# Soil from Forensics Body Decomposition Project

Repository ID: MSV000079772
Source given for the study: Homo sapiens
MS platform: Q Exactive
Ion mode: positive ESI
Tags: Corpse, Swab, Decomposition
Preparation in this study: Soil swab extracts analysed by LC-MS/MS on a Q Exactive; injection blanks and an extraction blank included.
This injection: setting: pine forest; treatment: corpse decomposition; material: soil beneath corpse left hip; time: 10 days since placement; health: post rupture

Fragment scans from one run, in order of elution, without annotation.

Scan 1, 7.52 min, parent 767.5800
Mass	Relative
90.9777	3
158.9656	2
213.0093	2
214.9879	2
226.9531	2
228.9216	1
229.0012	12
247.0146	2
270.3183	2
329.2481	3
426.6857	2
438.8072	1
465.2221	2
545.3996	1
600.5290	1
606.9678	2
767.5816	100

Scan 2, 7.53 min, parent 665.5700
Mass	Relative
90.9769	2
137.0079	2
153.0030	12
155.0189	22
171.0138	100
172.0138	6
200.2371	4
391.3056	21
392.3069	3
407.3010	3
643.5862	16
644.5876	5
665.5688	85

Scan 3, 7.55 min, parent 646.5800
Mass	Relative
90.9780	3
91.9234	4
91.9284	5
96.9732	3
107.0179	3
130.1604	3
142.9401	21
164.9205	100
200.2371	48
201.2428	4
232.9077	33
261.8454	3

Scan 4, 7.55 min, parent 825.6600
Mass	Relative
116.9876	2
171.1206	2
280.0034	2
367.1980	2
500.8372	2
553.6986	2
609.6467	2
798.5310	2
825.6546	100

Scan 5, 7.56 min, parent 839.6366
Mass	Relative
170.1892	1
344.7915	1
821.6404	2
822.6402	2
839.6384	100

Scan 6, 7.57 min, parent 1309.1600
Mass	Relative
665.5687	100
666.5711	76
667.5691	20

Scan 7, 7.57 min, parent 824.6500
Mass	Relative
102.1010	2
200.2390	3
358.1373	2
448.7018	2
532.4536	3
566.8340	3
697.2911	3
824.6481	100

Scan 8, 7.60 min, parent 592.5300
Mass	Relative
130.1590	3
142.9385	16
511.2942	1
592.5270	100

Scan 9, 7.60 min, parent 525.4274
Mass	Relative
85.1025	5
89.0602	20
133.0857	8
142.9404	7
155.0203	2
171.0141	10
177.1131	2
200.2395	2
271.1290	13
272.1341	4
327.2056	2
382.3370	2
439.3233	6
481.3813	2
507.4153	81
508.4184	43
508.5008	2
509.4025	18
510.3992	7
525.4263	100

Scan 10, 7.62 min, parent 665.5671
Mass	Relative
153.0032	11
155.0189	21
156.9984	2
171.0138	100
172.0135	4
200.2364	3
391.3052	24
392.3093	3
407.3007	4
496.2678	3
643.5865	19
644.5883	6
665.5690	93

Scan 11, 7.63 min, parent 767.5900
Mass	Relative
90.9776	2
134.8761	1
200.2393	3
213.0076	3
214.9879	3
229.0016	11
247.0151	2
248.9944	2
270.3184	2
352.8797	1
488.5444	2
666.5480	2
767.5817	100

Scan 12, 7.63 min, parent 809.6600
Mass	Relative
90.9520	1
116.1223	1
144.1759	1
146.1191	2
200.2380	2
226.9513	1
229.0035	1
268.9810	1
270.3181	1
285.9736	1
665.3777	1
760.6782	1
809.6654	100
